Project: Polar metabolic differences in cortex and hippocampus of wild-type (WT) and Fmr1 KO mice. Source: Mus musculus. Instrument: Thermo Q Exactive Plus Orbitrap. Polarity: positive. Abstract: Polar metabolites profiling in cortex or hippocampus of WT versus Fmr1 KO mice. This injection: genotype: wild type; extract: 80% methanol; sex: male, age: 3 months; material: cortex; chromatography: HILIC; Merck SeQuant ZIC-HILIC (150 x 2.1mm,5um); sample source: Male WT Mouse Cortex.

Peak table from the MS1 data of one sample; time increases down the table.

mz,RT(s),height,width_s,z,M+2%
74.014,467,2.6e5,16,-,-
247.140,467,2.3e5,14,-,-
128.071,467,2.2e5,22,-,-
132.065,467,1.8e5,14,-,-
276.191,468,5.4e5,14,-,-
361.087,468,4.6e5,17,-,-
689.123,468,4.3e5,17,-,-
355.170,468,3.9e5,10,-,-
296.066,468,3.2e5,17,-,-
813.961,468,2.7e5,10,-,-
121.029,468,2.4e5,11,-,-
129.055,468,2.4e5,43,-,-
766.449,468,2.3e5,10,-,-
250.086,468,1.3e5,10,-,-
258.132,470,6.3e5,11,-,-
258.140,470,3.9e5,19,-,-
652.342,470,3.9e5,7,-,-
688.893,470,3.1e5,22,-,-
114.055,470,2.4e5,19,-,-
814.146,471,5.9e5,6,-,-
86.097,471,3.8e5,21,-,-
262.102,472,5.4e5,13,-,-
325.056,472,3.7e5,9,-,-
746.717,474,5.6e5,9,-,-
426.047,474,4.6e5,11,-,-
689.279,474,4.2e5,14,-,-
559.157,475,4.1e5,9,-,-
605.172,475,3.5e5,11,-,-
258.064,477,4.2e5,7,-,-
283.110,477,3.2e5,16,-,-
370.052,478,7.3e5,13,-,-
258.155,478,5.8e5,16,-,-
258.071,478,5.3e5,13,-,-
307.083,480,2.8e5,9,-,-
249.155,481,6.0e5,20,-,-
91.054,481,3.0e5,20,-,-
72.056,482,5.0e5,27,-,-
746.467,482,3.9e5,23,-,-
87.079,485,5.7e5,24,-,-
542.068,485,3.3e5,35,-,-
741.275,492,4.4e5,10,-,-
136.048,494,7.0e5,10,-,-
795.183,494,6.1e5,13,-,-
154.058,495,6.4e5,18,-,-
92.060,499,2.0e5,8,-,-
169.058,502,3.5e5,11,-,-
367.149,505,6.5e5,18,-,-
130.033,505,2.5e5,23,-,-
272.091,508,6.7e5,11,-,-
189.123,508,5.4e5,17,-,-
746.384,508,5.1e5,10,-,-
120.066,508,3.8e5,16,-,-
278.124,508,1.9e5,27,-,-
538.780,509,4.9e5,18,2,-
173.092,509,3.2e5,14,-,-
112.040,509,2.9e5,14,-,-
131.047,511,7.2e5,16,-,-
147.084,511,6.3e5,10,-,-
171.076,511,6.1e5,11,-,-
876.109,511,4.3e5,10,-,-
397.105,511,4.0e5,11,-,-
425.044,511,3.1e5,23,-,-
689.046,511,3.1e5,23,-,-
160.108,511,2.9e5,7,-,-
95.013,511,2.6e5,11,-,-
539.031,512,3.7e5,25,-,-
746.213,512,3.7e5,8,-,-
315.142,512,3.4e5,30,-,-
808.147,512,2.9e5,8,-,-
523.047,512,2.3e5,8,-,-
252.034,512,1.5e5,7,-,-
127.019,513,7.0e5,16,-,-
746.464,513,3.7e5,11,-,-
378.046,513,3.0e5,13,-,-
130.098,513,2.1e5,14,-,-
398.033,513,2.1e5,13,-,-
202.180,513,1.7e5,11,-,-
167.048,515,5.5e5,14,-,-
249.054,515,2.6e5,13,-,-
126.008,515,2.3e5,17,-,-
479.114,516,6.3e5,13,-,-
172.060,516,4.8e5,16,-,-
604.128,516,3.7e5,14,-,-
126.030,516,3.5e5,10,-,-
433.105,516,2.4e5,20,-,-
143.048,516,2.0e5,7,-,-
184.047,516,1.6e5,6,-,-
107.049,516,1.2e5,16,-,-
538.530,518,4.9e5,24,-,-
202.071,518,3.9e5,21,-,-
648.118,518,3.5e5,10,-,-
291.064,518,2.9e5,23,-,-
229.085,519,4.5e5,11,-,-
127.016,519,1.9e5,20,-,-
273.075,521,4.4e5,13,-,-
290.080,521,1.8e5,24,-,-
141.139,521,1.3e5,16,-,-
384.114,522,5.9e5,18,-,-
259.190,522,2.1e5,176,-,-
130.086,522,1.4e5,13,-,-
210.087,523,4.4e5,23,-,-
718.372,523,2.9e5,20,-,-
87.036,523,2.3e5,16,-,-
184.101,523,2.1e5,10,-,-
89.079,523,1.9e5,21,-,-
163.112,523,1.8e5,14,-,-
77.022,523,1.6e5,18,-,-
142.032,523,1.6e5,20,-,-
266.123,523,1.5e5,8,-,-
129.139,523,1.4e5,8,-,-
162.022,525,4.8e5,23,-,-
128.071,525,3.0e5,16,-,-
70.037,525,2.5e5,25,-,-
104.037,525,1.8e5,10,-,-
288.118,525,1.5e5,11,-,-
86.058,526,4.4e5,11,-,-
717.702,526,2.7e5,14,-,-
443.134,526,2.4e5,17,-,-
245.059,526,1.9e5,24,-,-
181.108,526,1.5e5,11,-,-
112.112,526,1.5e5,21,-,-
97.076,526,1.2e5,14,-,-
79.042,528,5.6e5,18,-,-
298.096,528,5.0e5,18,-,-
76.022,528,3.3e5,17,-,-
91.030,528,2.1e5,25,-,-
75.100,528,2.0e5,15,-,-
746.216,529,6.0e5,10,-,-
146.165,529,4.4e5,38,-,-
194.084,529,1.8e5,11,-,-
116.017,529,1.8e5,21,-,-
523.146,529,1.6e5,7,-,-
216.058,529,1.5e5,8,-,-
228.111,529,1.4e5,18,-,-
120.066,529,1.2e5,8,-,-
184.089,530,4.8e5,4,-,-
184.054,530,3.8e5,20,-,-
104.078,530,3.5e5,14,-,-
87.057,530,2.7e5,20,-,-
746.716,530,2.4e5,17,-,-
491.156,532,3.0e5,15,-,-
615.174,532,2.5e5,14,1,-
106.078,532,2.2e5,10,-,-
184.029,532,1.9e5,8,-,-
184.057,533,5.2e5,15,-,-
814.144,533,4.2e5,18,-,-
814.052,533,3.1e5,30,-,-
427.106,533,2.4e5,10,-,-
148.118,533,1.7e5,21,-,-
90.092,533,1.7e5,25,-,-
470.143,533,1.2e5,17,-,-
148.042,535,4.1e5,11,-,-
238.045,535,2.7e5,16,-,-
88.065,535,1.7e5,18,-,-
130.035,535,1.7e5,13,-,-
611.102,536,3.5e5,16,-,-
346.047,536,2.1e5,18,-,-
356.032,536,1.8e5,8,-,-
200.184,536,1.5e5,28,-,-
148.049,537,2.7e5,14,-,-
399.130,537,2.6e5,6,-,-
148.076,537,2.3e5,17,-,-
424.195,537,2.3e5,11,-,-
86.049,537,1.9e5,17,-,-
184.060,539,7.2e5,13,-,-
206.055,539,6.2e5,17,-,-
168.044,539,3.9e5,18,-,-
84.048,539,3.5e5,11,-,-
98.024,539,2.9e5,27,-,-
76.040,539,2.6e5,16,-,-
814.235,539,2.5e5,15,-,-
130.046,540,5.8e5,7,-,-
302.063,540,1.6e5,14,-,-
150.027,540,1.4e5,57,-,-
225.131,540,1.3e5,8,-,-
70.029,542,6.0e5,21,-,-
689.277,542,4.4e5,11,-,-
706.367,542,3.8e5,11,-,-
166.063,542,2.7e5,27,-,-
643.092,542,2.1e5,17,-,-
179.126,542,2.0e5,21,-,-
482.198,542,1.2e5,8,-,-
131.034,543,6.5e5,25,-,-
85.029,543,6.2e5,24,-,-
139.123,543,4.2e5,160,-,-
263.054,543,2.0e5,25,-,-
148.069,544,5.5e5,16,-,-
130.045,544,5.1e5,18,-,-
95.061,544,3.4e5,21,-,-
84.042,544,3.0e5,13,-,-
855.064,544,2.9e5,21,-,-
148.047,544,2.6e5,24,-,-
117.038,544,2.1e5,18,-,-
335.063,544,1.8e5,20,-,-
618.198,546,4.5e5,20,-,-
93.045,546,4.3e5,16,-,-
336.140,546,3.2e5,18,-,-
203.048,546,2.6e5,21,-,-
218.113,546,2.2e5,11,-,-
755.140,546,1.9e5,11,-,-
114.055,546,1.8e5,14,-,-
148.072,546,1.7e5,7,-,-
560.078,546,1.5e5,18,-,-
141.139,546,1.3e5,63,-,-
219.097,546,1.3e5,14,-,-
113.071,547,6.8e5,17,-,-
224.103,547,6.1e5,18,-,-
450.018,547,3.6e5,20,-,-
688.969,547,2.8e5,4,-,-
115.087,547,2.5e5,24,-,-
284.053,547,2.4e5,23,-,-
345.140,547,1.4e5,14,-,-
239.149,547,1.1e5,56,-,-
689.124,549,4.6e5,9,-,-
617.823,549,4.5e5,33,-,-
70.066,549,2.3e5,30,-,-
618.449,549,2.1e5,30,-,-
242.126,549,2.0e5,20,-,-
689.356,549,1.6e5,14,-,-
116.071,550,6.8e5,24,-,-
98.060,550,3.5e5,17,-,-
157.074,550,2.9e5,16,-,-
87.092,550,2.1e5,124,-,-
188.055,550,2.1e5,13,-,-
323.002,550,1.9e5,14,-,-
422.105,550,1.8e5,16,-,-
360.060,550,1.7e5,16,-,-
111.056,550,1.4e5,23,-,-
173.021,552,5.6e5,17,-,-
776.037,552,2.3e5,9,-,-
245.061,552,2.1e5,16,-,-
506.013,552,1.0e5,13,-,-
245.113,553,5.8e5,19,-,-
706.225,553,2.5e5,24,-,-
378.070,553,2.4e5,17,-,-
270.100,553,1.9e5,13,-,-
134.040,553,1.8e5,16,-,-
96.045,553,1.8e5,34,-,-
617.948,554,5.9e5,42,-,-
458.080,554,3.3e5,13,-,-
310.113,554,3.2e5,16,-,-
618.324,554,2.8e5,24,-,-
120.066,554,2.0e5,26,-,-
187.001,554,2.0e5,20,-,-
326.046,554,1.9e5,14,-,-
264.039,554,1.9e5,20,-,-
126.055,554,1.5e5,20,-,-
200.184,554,1.4e5,127,-,-
249.063,556,3.5e5,20,-,-
689.047,556,3.4e5,18,-,-
168.066,556,2.8e5,17,-,-
843.472,556,2.6e5,7,-,-
408.090,556,2.4e5,10,-,-
259.092,556,1.9e5,16,-,-
347.025,556,1.6e5,11,-,-
205.082,557,6.2e5,19,-,-
262.092,557,4.0e5,16,-,-
215.103,557,2.9e5,19,-,-
292.102,557,2.1e5,19,-,-
230.991,557,1.1e5,10,-,-
97.029,559,6.4e5,23,-,-
113.000,559,3.3e5,14,-,-
615.154,559,3.2e5,20,-,-
282.118,559,2.3e5,21,-,-
274.092,559,2.3e5,19,-,-
277.116,559,1.6e5,14,-,-
297.034,559,1.2e5,11,-,-
112.112,559,9.4e4,13,-,-
405.009,560,2.5e5,20,-,-
97.076,560,2.0e5,27,-,-
213.016,562,1.5e5,17,-,-
417.376,562,9.4e4,17,-,-
706.082,563,3.2e5,23,-,-
466.062,563,2.3e5,10,-,-
617.697,563,1.6e5,33,-,-
353.062,563,1.4e5,6,-,-
569.055,563,1.1e5,16,-,-
171.005,563,9.7e4,7,-,-
100.022,564,3.3e5,24,-,-
669.359,564,1.1e5,14,-,-
260.053,564,9.0e4,12,-,-
618.073,566,4.2e5,42,-,-
115.123,566,2.5e5,139,-,-
129.102,566,1.1e5,52,-,-
191.066,567,2.7e5,20,-,-
590.310,567,1.3e5,32,-,-
205.022,567,1.0e5,9,-,-
234.077,567,8.4e4,14,-,-
288.119,567,8.2e4,14,-,-
373.322,567,7.3e4,14,-,-
89.060,567,7.2e4,29,-,-
144.138,567,7.1e4,17,-,-
262.103,569,4.7e5,30,-,-
669.610,569,1.6e5,14,-,-
259.129,569,1.5e5,16,-,-
371.036,569,1.4e5,17,-,-
688.894,569,1.4e5,24,-,-
737.886,569,1.1e5,22,-,-
706.512,569,9.7e4,14,-,-
148.072,570,3.3e5,16,-,-
343.012,570,1.9e5,14,-,-
353.114,570,8.9e4,10,-,-
164.008,572,5.4e5,24,-,-
220.004,572,4.1e5,16,-,-
271.105,572,3.2e5,20,-,-
305.027,572,2.8e5,19,-,-
89.079,572,1.8e5,155,-,-
565.084,572,1.2e5,10,-,-
247.048,572,1.1e5,27,-,-
631.092,572,1.1e5,12,-,-
115.070,572,6.8e4,16,-,-
255.064,573,1.7e5,19,-,-
175.083,573,1.7e5,16,-,-
128.071,573,1.1e5,42,-,-
590.711,573,1.1e5,26,-,-
187.071,573,9.3e4,13,-,-
823.594,573,9.2e4,12,-,-
279.102,573,8.1e4,12,-,-
185.111,575,6.7e5,12,-,-
235.092,575,6.6e5,19,-,-
215.154,575,5.6e5,10,-,-
424.064,575,4.2e5,16,-,-
384.115,575,2.5e5,24,-,-
225.131,575,1.5e5,60,-,-
120.966,575,1.3e5,20,-,-
142.022,575,1.3e5,10,-,-
142.021,575,1.2e5,17,-,-
590.912,575,1.1e5,12,-,-
233.067,575,9.5e4,12,-,-
338.076,576,7.2e5,17,-,-
143.030,576,4.3e5,20,-,-
590.510,576,2.0e5,10,-,-
144.031,576,1.6e5,17,-,-
688.970,576,1.3e5,13,-,-
142.031,576,9.8e4,14,-,-
589.029,577,1.5e5,10,-,-
142.032,577,1.3e5,16,-,-
422.978,577,1.1e5,14,-,-
814.143,577,8.4e4,10,-,-
261.119,577,8.2e4,9,-,-
545.987,579,1.9e5,16,-,-
372.045,579,1.4e5,16,-,-
118.065,579,1.0e5,30,-,-
349.073,579,9.9e4,34,-,-
247.129,580,7.3e5,19,1,-
384.150,580,3.4e5,16,-,-
708.108,580,2.4e5,34,-,-
299.970,580,1.6e5,14,-,-
203.007,580,1.3e5,26,-,-
465.078,580,1.3e5,17,-,-
84.081,580,1.3e5,32,-,-
230.102,580,9.8e4,12,-,-
308.072,580,8.5e4,26,-,-
171.100,580,8.1e4,27,-,-
221.077,582,2.5e5,16,-,-
276.084,582,2.5e5,14,-,-
566.889,582,1.5e5,17,-,-
379.936,582,1.0e5,13,-,-
944.476,582,8.0e4,19,-,-
943.808,582,7.8e4,9,-,-
126.092,582,7.1e4,11,-,-
162.112,583,5.1e5,6,-,-
502.945,583,2.4e5,13,-,-
241.049,583,1.7e5,22,-,-
738.136,583,1.5e5,17,-,-
746.549,583,1.1e5,11,-,-
162.022,583,8.4e4,19,-,-
124.087,583,8.1e4,11,-,-
176.961,585,5.9e5,23,-,-
144.102,586,4.3e5,27,-,-
459.902,586,3.5e5,13,-,-
708.610,586,3.0e5,29,-,-
279.093,586,1.2e5,30,-,-
105.954,586,1.0e5,11,-,-
219.134,586,1.0e5,11,-,-
171.138,586,9.6e4,27,-,-
158.951,586,8.6e4,17,-,-
146.980,587,5.7e5,14,-,-
256.928,587,2.9e5,17,-,-
124.059,587,2.1e5,147,-,-
248.088,587,2.1e5,17,-,-
219.098,587,9.7e4,14,-,-
293.098,587,8.6e4,13,-,-
111.044,587,8.1e4,23,-,-
109.029,587,6.6e4,6,-,-
285.121,589,6.2e5,27,-,-
268.103,589,3.9e5,20,-,-
134.027,589,1.3e5,14,-,-
416.860,590,5.1e5,11,-,-
336.894,590,3.0e5,16,-,-
216.087,592,4.7e5,19,-,-
335.073,592,3.6e5,16,-,-
388.342,592,1.2e5,44,-,-
708.359,593,3.8e5,32,2,-
329.074,593,2.8e5,21,-,-
346.041,593,1.3e5,13,-,-
709.647,595,6.5e5,41,1,-
710.507,595,4.4e5,37,-,-
185.111,595,2.7e5,10,-,-
827.754,595,2.0e5,41,-,-
